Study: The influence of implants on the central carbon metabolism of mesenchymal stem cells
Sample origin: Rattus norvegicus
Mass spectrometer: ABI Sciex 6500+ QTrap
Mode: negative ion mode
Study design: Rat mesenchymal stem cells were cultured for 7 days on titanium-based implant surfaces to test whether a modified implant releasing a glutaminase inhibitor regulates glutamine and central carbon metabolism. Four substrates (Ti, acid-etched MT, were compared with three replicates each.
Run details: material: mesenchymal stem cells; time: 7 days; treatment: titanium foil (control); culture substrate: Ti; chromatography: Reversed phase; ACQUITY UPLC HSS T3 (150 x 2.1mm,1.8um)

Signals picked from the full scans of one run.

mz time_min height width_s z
78.900 18.62 5.0e3 3 -
205.900 18.69 2.7e3 5 -
78.900 18.96 4.3e3 3 -
136.800 18.99 1.7e3 5 -
205.900 19.12 2.0e3 4 -
78.900 19.14 1.3e3 3 -
136.800 19.25 2.7e3 2 -
78.900 19.33 2.0e3 6 -
205.900 19.36 1.7e3 2 -
205.900 19.45 2.3e3 2 -
205.900 19.65 2.7e3 2 -
205.900 19.75 1.7e3 4 -
205.900 20.00 2.3e3 6 -
136.800 20.02 2.0e3 3 -
205.900 20.15 1.7e3 5 -
136.800 20.21 1.7e3 5 -
78.900 20.29 1.7e3 5 -
136.800 20.37 1.7e3 4 -
205.900 20.46 1.7e3 3 -
78.900 20.55 5.7e3 3 -
78.900 20.65 9.7e3 2 -
78.900 20.93 4.0e3 11 -
136.800 21.02 2.7e3 3 -
177.800 21.03 8.3e3 4 -
205.900 21.07 2.0e3 3 -
78.900 21.19 2.0e3 4 -
205.900 21.20 1.7e3 5 -
177.800 21.27 6.0e3 3 -
136.800 21.27 1.7e3 6 -
78.900 21.45 2.7e3 5 -
136.800 21.46 1.7e3 3 -
78.900 21.59 2.3e3 2 -
177.900 21.63 1.2e4 2 -
78.900 21.69 2.7e3 2 -
177.800 21.72 5.0e3 3 -
232.300 21.76 2.0e3 4 -
177.800 21.79 2.3e3 4 -
